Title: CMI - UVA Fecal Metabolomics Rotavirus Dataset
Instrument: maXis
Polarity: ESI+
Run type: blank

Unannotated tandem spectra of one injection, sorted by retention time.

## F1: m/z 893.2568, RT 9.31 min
147.064 / 418
149.045 / 595
167.056 / 301
225.043 / 516
239.096 / 681
240.100 / 369
268.001 / 360
281.049 / 373
285.011 / 560
286.012 / 348
299.061 / 971
355.070 / 999
356.072 / 693
357.070 / 327
359.028 / 418
371.102 / 612
372.109 / 357
429.095 / 663

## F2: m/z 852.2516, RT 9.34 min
223.065 / 60
225.045 / 53
228.912 / 58
232.920 / 47
245.939 / 97
248.918 / 52
281.053 / 61
285.012 / 103
299.063 / 121
299.928 / 50
355.072 / 114
359.028 / 72
371.103 / 176
372.104 / 58
445.123 / 49
675.987 / 110
808.001 / 999
809.005 / 171

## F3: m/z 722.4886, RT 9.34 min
120.969 / 185
327.073 / 582
328.079 / 237
329.093 / 313
383.110 / 229
383.144 / 277
437.203 / 189
439.217 / 614
440.206 / 253
495.263 / 999
496.261 / 289
551.509 / 301
594.603 / 189
607.398 / 895
608.417 / 209
663.460 / 943
664.459 / 622
685.427 / 365

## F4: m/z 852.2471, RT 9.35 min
223.066 / 55
225.046 / 75
245.936 / 114
248.915 / 65
267.000 / 66
285.010 / 56
299.064 / 164
355.072 / 180
356.072 / 54
357.071 / 101
371.102 / 201
372.102 / 69
373.093 / 69
445.122 / 69
675.981 / 117
808.001 / 999
809.005 / 158
850.048 / 67

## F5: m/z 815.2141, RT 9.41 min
149.047 / 206
167.056 / 183
221.086 / 112
225.043 / 201
239.097 / 485
281.053 / 173
285.011 / 203
295.106 / 107
299.062 / 654
300.060 / 145
301.065 / 114
355.072 / 999
356.072 / 344
357.069 / 274
359.030 / 129
373.082 / 170
415.033 / 105
429.090 / 137

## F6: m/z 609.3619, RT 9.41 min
139.037 / 49
169.034 / 34
171.014 / 34
178.999 / 34
217.009 / 34
223.093 / 38
227.024 / 47
228.103 / 37
240.013 / 33
258.878 / 45
286.003 / 35
324.296 / 43
369.183 / 37
441.848 / 39
507.190 / 36
539.303 / 36
607.555 / 39
609.363 / 999

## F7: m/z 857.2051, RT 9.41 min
167.057 / 247
225.041 / 290
227.047 / 238
285.007 / 270
286.018 / 261
287.008 / 256
300.066 / 360
301.064 / 357
356.067 / 285
357.067 / 349
358.079 / 261
371.104 / 282
373.098 / 450
375.095 / 450
429.088 / 238
447.118 / 293
855.206 / 999
857.203 / 584

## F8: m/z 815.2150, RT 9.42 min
149.046 / 264
167.055 / 210
207.034 / 130
225.045 / 236
239.096 / 442
266.999 / 256
268.981 / 185
281.051 / 156
285.010 / 182
299.062 / 754
300.066 / 218
355.070 / 999
356.071 / 362
357.070 / 197
359.030 / 129
415.038 / 206
429.091 / 139
503.103 / 152

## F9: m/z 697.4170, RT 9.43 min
111.047 / 59
153.013 / 63
179.002 / 77
181.082 / 49
190.900 / 78
211.027 / 83
225.045 / 112
253.144 / 54
260.135 / 59
273.135 / 51
285.132 / 63
287.098 / 46
359.172 / 78
400.128 / 46
403.196 / 65
429.328 / 46
495.263 / 51
697.416 / 999

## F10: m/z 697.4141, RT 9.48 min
85.104 / 43
149.046 / 78
157.065 / 39
163.078 / 77
166.984 / 39
225.053 / 63
227.023 / 116
228.086 / 38
228.128 / 43
237.110 / 44
240.834 / 56
263.120 / 41
310.973 / 53
331.173 / 62
403.192 / 57
405.226 / 61
694.453 / 42
697.413 / 999

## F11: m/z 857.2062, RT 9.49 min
223.065 / 161
225.063 / 147
226.050 / 152
267.001 / 230
268.993 / 150
286.015 / 136
299.063 / 507
301.061 / 258
355.070 / 192
356.073 / 170
357.076 / 209
358.073 / 237
361.025 / 182
372.105 / 212
373.102 / 470
374.102 / 184
855.202 / 999
857.209 / 597

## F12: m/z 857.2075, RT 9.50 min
225.043 / 164
225.068 / 93
226.048 / 92
268.995 / 89
285.012 / 159
287.008 / 92
299.063 / 146
355.073 / 178
356.071 / 192
357.072 / 107
371.103 / 208
372.107 / 128
373.103 / 186
431.088 / 85
446.125 / 141
448.124 / 111
855.211 / 999
857.208 / 697

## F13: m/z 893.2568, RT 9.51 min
149.045 / 215
223.066 / 263
225.046 / 279
239.097 / 172
267.001 / 193
281.052 / 164
285.012 / 224
297.085 / 164
299.064 / 564
355.072 / 999
356.074 / 307
357.069 / 191
359.029 / 280
371.104 / 607
372.103 / 176
429.091 / 279
430.090 / 144
445.124 / 227

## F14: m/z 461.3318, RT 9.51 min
149.049 / 85
151.024 / 90
191.003 / 210
193.016 / 371
194.996 / 111
207.034 / 198
209.012 / 479
210.013 / 124
211.028 / 602
212.031 / 135
213.030 / 80
223.065 / 162
225.045 / 916
226.047 / 243
227.024 / 940
228.025 / 178
299.065 / 167
461.332 / 999

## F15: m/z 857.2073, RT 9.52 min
207.033 / 94
225.044 / 173
267.002 / 102
285.015 / 108
286.009 / 105
287.009 / 95
299.069 / 97
301.060 / 118
355.071 / 180
356.077 / 163
357.069 / 236
358.074 / 148
372.104 / 123
373.101 / 182
374.101 / 101
431.085 / 121
855.209 / 999
857.207 / 503

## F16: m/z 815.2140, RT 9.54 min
147.066 / 171
149.046 / 377
167.056 / 324
221.088 / 128
225.044 / 390
239.096 / 530
240.098 / 128
267.001 / 191
268.981 / 145
281.053 / 170
285.011 / 336
299.063 / 791
300.063 / 174
355.072 / 999
356.073 / 392
357.069 / 211
359.031 / 178
429.095 / 150

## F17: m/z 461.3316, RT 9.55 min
149.048 / 109
191.004 / 168
193.017 / 138
207.033 / 321
209.012 / 247
211.029 / 446
212.029 / 100
223.064 / 260
225.046 / 999
226.043 / 141
227.025 / 494
228.028 / 196
229.014 / 80
281.052 / 103
283.029 / 73
299.064 / 424
300.065 / 152
461.328 / 564

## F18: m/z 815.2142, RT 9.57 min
147.066 / 122
149.046 / 363
167.056 / 302
221.086 / 196
225.043 / 289
239.097 / 605
240.099 / 144
267.001 / 204
281.053 / 130
285.012 / 297
299.063 / 764
300.063 / 186
301.063 / 130
355.071 / 999
356.073 / 323
357.069 / 154
359.029 / 195
418.999 / 130

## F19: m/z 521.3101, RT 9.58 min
147.067 / 83
149.046 / 136
167.056 / 163
207.038 / 86
209.010 / 65
223.066 / 409
224.069 / 85
225.045 / 504
227.022 / 71
281.051 / 76
283.035 / 87
299.062 / 660
300.064 / 136
301.059 / 109
344.980 / 135
345.978 / 61
415.040 / 92
521.310 / 999

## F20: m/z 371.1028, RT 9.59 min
91.057 / 459
93.068 / 204
123.043 / 259
140.984 / 166
165.132 / 181
178.964 / 192
193.090 / 196
222.937 / 178
268.984 / 196
281.042 / 248
285.011 / 736
287.004 / 215
299.062 / 270
303.025 / 204
343.122 / 196
355.070 / 999
356.077 / 215
369.298 / 207

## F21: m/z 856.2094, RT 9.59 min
149.044 / 375
225.043 / 509
268.000 / 415
268.989 / 342
282.055 / 546
283.051 / 344
285.011 / 680
299.063 / 999
300.061 / 573
301.061 / 434
355.071 / 807
356.075 / 544
359.032 / 480
371.101 / 678
373.105 / 432
431.088 / 396
446.121 / 340
856.212 / 749

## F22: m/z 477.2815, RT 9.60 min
155.020 / 66
157.972 / 65
163.149 / 61
171.017 / 118
205.098 / 56
213.026 / 56
223.101 / 76
251.047 / 78
251.946 / 63
269.147 / 67
309.131 / 65
346.161 / 57
391.179 / 66
416.318 / 57
425.901 / 58
475.259 / 72
475.393 / 85
477.285 / 999

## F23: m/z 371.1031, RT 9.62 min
91.058 / 650
97.066 / 233
123.044 / 158
123.082 / 150
141.096 / 148
169.033 / 155
207.008 / 140
268.982 / 145
285.012 / 999
286.010 / 197
299.064 / 342
303.026 / 181
355.074 / 611
356.075 / 248
357.065 / 184
369.210 / 145
369.265 / 181
369.302 / 145

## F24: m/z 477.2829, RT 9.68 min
75.027 / 46
82.943 / 43
139.078 / 41
141.062 / 48
153.093 / 53
155.027 / 68
211.086 / 42
275.032 / 45
325.178 / 77
330.183 / 48
345.132 / 41
363.172 / 44
419.240 / 44
449.165 / 41
459.502 / 43
475.274 / 47
475.400 / 161
477.283 / 999

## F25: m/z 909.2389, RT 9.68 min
147.064 / 372
207.036 / 345
208.034 / 513
223.063 / 760
225.047 / 317
268.977 / 392
282.049 / 302
283.026 / 439
285.014 / 537
286.012 / 353
288.018 / 266
299.062 / 944
355.069 / 878
357.070 / 400
371.103 / 928
372.100 / 333
445.125 / 999
503.115 / 345

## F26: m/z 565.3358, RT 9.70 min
87.041 / 30
123.039 / 47
181.062 / 30
193.120 / 33
196.979 / 40
199.886 / 34
211.095 / 52
227.097 / 52
231.033 / 31
263.896 / 34
280.267 / 90
282.276 / 102
283.284 / 61
299.306 / 72
308.296 / 41
309.302 / 30
309.328 / 61
565.337 / 999

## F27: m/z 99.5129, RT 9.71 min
80.941 / 58
87.008 / 91
88.004 / 790
89.001 / 108
91.127 / 77
93.005 / 152
97.011 / 999
98.007 / 470

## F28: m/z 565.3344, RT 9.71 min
96.055 / 51
113.065 / 48
113.991 / 37
161.096 / 37
211.102 / 51
223.065 / 56
267.270 / 38
282.279 / 135
283.307 / 41
296.836 / 39
298.291 / 38
299.305 / 49
309.329 / 96
310.311 / 128
327.340 / 72
329.956 / 37
563.543 / 41
565.338 / 999

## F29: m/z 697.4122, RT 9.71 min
155.072 / 44
190.907 / 34
195.107 / 34
197.192 / 30
202.863 / 30
225.043 / 33
227.022 / 47
269.982 / 36
287.117 / 41
299.073 / 52
407.927 / 30
439.188 / 31
496.256 / 30
524.473 / 29
685.046 / 31
695.336 / 32
695.456 / 32
697.414 / 999

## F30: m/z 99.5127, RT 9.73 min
79.000 / 58
79.997 / 67
83.998 / 110
88.004 / 233
89.002 / 276
97.010 / 999
98.007 / 92

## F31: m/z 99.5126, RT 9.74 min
79.000 / 166
79.996 / 163
84.000 / 77
87.938 / 51
88.003 / 934
88.073 / 117
88.998 / 61
93.998 / 77
97.009 / 999
97.114 / 114
98.006 / 93

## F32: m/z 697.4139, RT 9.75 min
85.065 / 49
117.948 / 61
147.063 / 47
194.114 / 52
197.078 / 77
227.015 / 51
283.805 / 51
299.063 / 104
299.146 / 49
311.895 / 59
323.019 / 59
341.011 / 47
357.127 / 57
419.189 / 72
447.226 / 53
537.318 / 53
695.556 / 63
697.416 / 999

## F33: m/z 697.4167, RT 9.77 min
92.059 / 47
109.075 / 41
169.042 / 49
192.099 / 45
196.971 / 70
197.031 / 43
209.005 / 52
209.088 / 93
211.004 / 45
222.088 / 47
227.021 / 45
271.115 / 55
285.008 / 73
315.146 / 77
344.179 / 56
608.028 / 41
684.523 / 51
697.415 / 999

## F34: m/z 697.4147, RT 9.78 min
115.961 / 40
121.060 / 38
131.068 / 41
183.062 / 60
184.105 / 40
197.063 / 40
209.092 / 39
209.117 / 42
223.065 / 39
282.274 / 40
297.084 / 67
315.139 / 48
324.902 / 49
330.886 / 45
384.206 / 47
482.790 / 49
694.493 / 40
697.411 / 999

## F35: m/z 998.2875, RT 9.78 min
225.043 / 446
267.001 / 230
281.050 / 177
285.011 / 148
297.087 / 226
299.061 / 433
300.067 / 146
341.023 / 239
355.073 / 293
356.072 / 291
359.021 / 181
371.101 / 999
372.103 / 344
373.101 / 149
429.090 / 411
445.118 / 344
446.118 / 175
447.119 / 204

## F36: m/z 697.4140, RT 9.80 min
93.036 / 26
123.083 / 42
131.069 / 28
137.101 / 30
179.097 / 30
193.124 / 32
207.034 / 32
211.028 / 27
223.099 / 33
264.946 / 32
271.153 / 40
290.903 / 40
300.056 / 46
307.151 / 25
359.164 / 25
361.174 / 30
372.099 / 25
697.416 / 999

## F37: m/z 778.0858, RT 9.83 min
155.987 / 62
225.933 / 76
226.918 / 55
228.932 / 48
241.944 / 51
242.932 / 42
244.927 / 46
297.936 / 53
299.063 / 53
317.938 / 86
327.978 / 55
449.960 / 43
541.991 / 48
561.973 / 89
693.988 / 999
694.991 / 112
736.043 / 188
737.039 / 58

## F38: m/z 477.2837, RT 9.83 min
97.065 / 49
120.079 / 47
135.115 / 50
139.036 / 57
149.035 / 53
152.997 / 57
155.015 / 47
171.013 / 46
172.030 / 49
192.984 / 69
198.077 / 57
243.085 / 50
245.042 / 55
363.181 / 79
391.304 / 133
393.237 / 69
474.356 / 47
477.282 / 999

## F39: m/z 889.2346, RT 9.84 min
149.046 / 218
167.055 / 180
209.012 / 160
239.099 / 562
268.982 / 182
281.054 / 400
285.012 / 188
286.013 / 199
299.064 / 757
300.064 / 173
301.060 / 285
355.073 / 441
356.082 / 171
359.030 / 381
429.094 / 999
430.088 / 391
431.092 / 158
843.977 / 297

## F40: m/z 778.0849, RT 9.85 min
175.991 / 47
223.936 / 72
224.070 / 50
225.928 / 66
245.938 / 64
246.921 / 77
297.932 / 56
317.940 / 81
429.955 / 61
449.956 / 78
469.967 / 77
541.968 / 50
561.974 / 116
579.994 / 51
693.998 / 999
694.993 / 129
736.039 / 353
737.040 / 102

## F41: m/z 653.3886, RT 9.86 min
113.058 / 26
135.102 / 22
150.051 / 25
153.008 / 38
155.112 / 22
167.057 / 50
215.889 / 26
226.043 / 42
230.886 / 22
257.105 / 22
257.918 / 27
331.829 / 24
447.225 / 26
483.220 / 27
579.047 / 36
598.927 / 28
634.421 / 24
653.386 / 999

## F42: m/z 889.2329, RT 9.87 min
149.045 / 676
150.045 / 413
167.052 / 399
225.045 / 999
239.099 / 539
241.094 / 478
281.052 / 591
285.012 / 535
299.063 / 483
300.065 / 389
301.060 / 671
355.071 / 661
359.032 / 971
360.033 / 441
400.981 / 427
429.092 / 990
430.094 / 394
843.971 / 581

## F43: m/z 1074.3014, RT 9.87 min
223.065 / 251
225.043 / 465
239.096 / 229
266.999 / 305
281.051 / 221
285.012 / 688
299.063 / 613
301.056 / 159
341.018 / 196
355.071 / 999
356.077 / 318
359.027 / 514
360.037 / 190
371.103 / 449
372.104 / 186
373.094 / 219
445.123 / 600
446.127 / 235

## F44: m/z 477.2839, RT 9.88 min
121.013 / 36
133.086 / 51
153.002 / 127
163.073 / 34
171.012 / 57
179.113 / 36
184.078 / 37
221.086 / 44
239.117 / 53
269.136 / 47
345.148 / 43
363.179 / 92
391.305 / 62
395.264 / 45
402.736 / 35
474.426 / 40
475.395 / 95
477.283 / 999

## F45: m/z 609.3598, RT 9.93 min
80.952 / 31
81.068 / 33
89.060 / 28
131.109 / 32
163.076 / 26
167.057 / 35
177.994 / 26
191.980 / 31
216.061 / 26
245.078 / 31
280.802 / 26
293.182 / 28
310.315 / 54
323.199 / 28
337.301 / 32
461.945 / 27
607.207 / 29
609.363 / 999

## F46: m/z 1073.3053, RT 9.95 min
225.042 / 702
239.100 / 233
267.002 / 204
268.976 / 256
281.054 / 314
285.011 / 518
286.009 / 288
299.068 / 763
355.069 / 775
357.074 / 227
359.028 / 593
360.035 / 348
371.102 / 999
372.095 / 311
373.107 / 285
429.095 / 518
445.130 / 461
446.123 / 607

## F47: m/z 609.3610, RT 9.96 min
105.071 / 24
125.997 / 26
143.031 / 23
151.149 / 22
157.100 / 30
161.036 / 21
181.125 / 21
184.068 / 24
204.002 / 21
211.042 / 19
216.055 / 23
281.244 / 30
310.309 / 26
311.111 / 19
355.078 / 31
359.156 / 40
606.282 / 25
609.361 / 999

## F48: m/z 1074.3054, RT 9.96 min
223.065 / 247
225.043 / 406
281.054 / 313
285.014 / 463
287.002 / 263
299.063 / 427
300.064 / 211
341.021 / 275
355.072 / 999
356.073 / 500
359.028 / 434
360.031 / 185
371.103 / 572
372.103 / 370
429.088 / 370
445.125 / 603
448.116 / 209
503.105 / 240

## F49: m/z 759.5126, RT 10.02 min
95.090 / 89
121.099 / 91
138.908 / 145
176.991 / 211
195.002 / 999
225.047 / 175
253.136 / 93
267.987 / 75
281.050 / 75
297.128 / 76
300.066 / 116
311.110 / 82
402.730 / 88
596.296 / 89
693.989 / 99
756.473 / 102
757.410 / 134
759.511 / 692
